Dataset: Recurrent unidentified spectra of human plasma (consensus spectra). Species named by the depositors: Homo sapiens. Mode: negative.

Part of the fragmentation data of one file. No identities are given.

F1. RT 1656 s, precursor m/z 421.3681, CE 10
279.232 2
421.367 100

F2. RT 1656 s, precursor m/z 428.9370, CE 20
84.991 35
134.987 14
168.989 19
184.984 28
218.986 3
234.981 100
284.978 88
285.981 2
361.202 52
385.346 12

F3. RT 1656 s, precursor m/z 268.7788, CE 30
118.993 12
126.905 91
268.779 100

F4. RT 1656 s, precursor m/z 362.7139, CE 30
79.957 5
96.960 1
118.992 1
126.905 9
168.989 3
195.066 2
196.074 8
221.154 2
227.202 6
247.134 3
248.105 1
249.109 4
255.233 5
265.144 7
318.179 5
319.263 1
319.300 1
362.714 100

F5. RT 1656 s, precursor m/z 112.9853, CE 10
68.995 100
112.985 59

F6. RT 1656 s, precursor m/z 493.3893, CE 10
492.344 1
492.378 2
493.389 100

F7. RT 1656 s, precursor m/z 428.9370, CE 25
84.991 30
118.993 4
134.988 18
168.990 55
184.984 27
218.986 8
234.981 98
265.144 7
284.978 100
304.228 7
361.202 28
385.347 16

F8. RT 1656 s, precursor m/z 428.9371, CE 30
84.991 29
118.993 18
134.988 17
168.990 100
184.984 31
218.986 17
234.981 82
265.144 14
284.978 69
304.227 10
361.201 18
384.217 3
385.310 2
385.346 17

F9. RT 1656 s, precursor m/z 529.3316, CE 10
528.447 1
529.331 100
529.422 6
529.461 2

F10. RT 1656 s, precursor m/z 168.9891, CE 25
74.990 7
75.990 4
76.969 2
76.987 4
78.958 4
85.029 2
93.001 17
94.000 11
94.998 10
97.066 2
125.024 3
148.022 7
149.009 4
150.008 81
150.988 31
151.006 86
151.988 24
152.004 35
152.967 3
152.985 22
153.002 14
153.967 4
166.012 3
168.989 100

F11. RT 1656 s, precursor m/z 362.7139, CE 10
318.979 4
344.864 1
362.714 100

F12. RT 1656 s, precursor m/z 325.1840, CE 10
324.972 1
325.184 100
325.273 1

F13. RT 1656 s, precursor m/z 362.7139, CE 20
126.904 3
168.989 2
255.233 1
318.979 2
362.714 100

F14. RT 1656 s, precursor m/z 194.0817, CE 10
130.992 2
167.082 1
194.082 100

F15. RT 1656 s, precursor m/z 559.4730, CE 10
558.460 11
559.472 100

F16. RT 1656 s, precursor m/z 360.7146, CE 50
79.957 4
125.061 11
126.905 100
163.076 3
166.063 3
177.055 2
179.071 5
195.066 24
196.074 5
205.051 5
205.087 8
219.066 3
220.110 3
223.061 6
233.082 4
247.134 6
360.714 26

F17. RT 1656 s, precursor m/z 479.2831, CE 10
255.232 2
479.283 100

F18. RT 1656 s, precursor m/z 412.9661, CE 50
118.993 83
168.989 100
218.986 7

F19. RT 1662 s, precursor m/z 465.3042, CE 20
96.960 1
465.304 100

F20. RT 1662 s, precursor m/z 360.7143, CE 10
265.143 1
360.714 100

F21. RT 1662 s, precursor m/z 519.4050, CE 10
518.392 4
519.404 100

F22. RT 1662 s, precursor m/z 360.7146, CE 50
79.957 100
80.965 5
125.060 2
126.905 62
164.047 2
166.063 3
191.034 3
194.058 2
205.050 7
205.087 5
219.066 3
220.110 7
233.082 5
248.105 8
360.714 59

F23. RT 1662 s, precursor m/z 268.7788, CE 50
80.917 2
118.992 2
126.905 100
268.779 12

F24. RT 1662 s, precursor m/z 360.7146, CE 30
125.061 8
126.905 29
163.077 7
166.063 3
179.071 3
182.058 4
194.058 3
195.066 20
196.074 55
207.139 3
220.110 4
221.155 16
223.061 17
233.118 5
235.134 7
243.102 3
247.134 23
248.105 28
248.141 6
251.129 12
259.134 7
262.120 5
265.144 54
292.132 8
317.176 16
317.210 2
343.191 15
360.714 100

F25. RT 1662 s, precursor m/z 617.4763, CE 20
178.232 1
224.062 9
225.070 2
238.078 22
617.476 100

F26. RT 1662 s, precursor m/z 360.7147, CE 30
79.957 54
80.965 4
126.905 18
191.107 2
220.110 4
233.118 2
248.105 28
262.121 4
292.094 1
317.175 26
360.714 100

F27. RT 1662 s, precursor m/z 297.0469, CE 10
296.231 1
296.978 2
297.047 100
297.114 2
297.153 6
297.243 36
297.279 1

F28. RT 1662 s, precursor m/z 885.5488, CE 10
112.985 6
126.904 1
885.547 100

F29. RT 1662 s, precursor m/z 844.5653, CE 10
112.985 3
303.232 2
304.236 1
784.547 24
785.552 8
792.554 5
793.555 5
794.568 33
795.571 9
795.641 2
844.564 100

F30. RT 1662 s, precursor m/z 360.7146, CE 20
91.022 1
126.905 4
195.066 3
196.074 9
221.154 3
223.061 2
233.118 1
235.134 5
247.134 6
248.105 7
248.141 2
251.129 5
259.134 2
265.145 58
292.131 7
317.176 16
343.191 16
360.714 100

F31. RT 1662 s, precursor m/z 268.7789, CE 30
80.917 5
118.992 13
126.905 96
224.896 7
268.779 100

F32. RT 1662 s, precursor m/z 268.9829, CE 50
62.964 39
68.996 18
117.046 5
118.993 54
126.905 100

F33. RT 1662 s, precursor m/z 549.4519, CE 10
548.439 7
549.451 100

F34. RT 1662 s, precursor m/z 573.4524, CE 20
295.228 2
297.243 1
573.451 100

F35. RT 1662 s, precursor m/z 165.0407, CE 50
59.967 7
74.991 40
79.957 3
91.022 14
93.001 100
136.973 3
149.009 65
150.008 3
150.989 6

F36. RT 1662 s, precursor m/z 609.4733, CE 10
608.457 1
609.471 100

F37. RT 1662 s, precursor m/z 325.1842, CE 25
324.972 1
325.184 100
325.273 1

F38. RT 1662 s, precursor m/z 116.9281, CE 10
71.050 1
73.029 3
74.024 1
99.925 1
116.928 100

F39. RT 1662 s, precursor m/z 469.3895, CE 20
451.379 2
469.389 100

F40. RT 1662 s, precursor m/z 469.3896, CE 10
468.377 6
469.389 100

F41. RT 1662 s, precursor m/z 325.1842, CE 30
183.012 1
325.184 100

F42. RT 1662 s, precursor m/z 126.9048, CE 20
126.905 100

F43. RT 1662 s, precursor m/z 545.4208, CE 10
544.407 1
545.269 4
545.420 100
545.457 2

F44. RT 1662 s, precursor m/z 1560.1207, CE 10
742.538 11
743.543 3
802.559 100
803.562 24

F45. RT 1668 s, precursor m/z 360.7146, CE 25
79.957 11
126.905 4
248.105 4
317.176 9
360.714 100

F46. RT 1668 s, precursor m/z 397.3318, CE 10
397.205 1
397.332 100

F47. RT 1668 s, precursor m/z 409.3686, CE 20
152.996 2
409.368 100

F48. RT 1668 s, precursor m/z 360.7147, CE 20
79.957 2
126.905 1
277.144 1
317.175 4
360.714 100

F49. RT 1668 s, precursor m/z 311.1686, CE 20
174.956 1
311.168 100

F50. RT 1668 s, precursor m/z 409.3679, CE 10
408.354 1
408.384 3
409.235 1
409.311 10
409.367 100

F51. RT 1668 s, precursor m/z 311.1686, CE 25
174.956 1
311.168 100
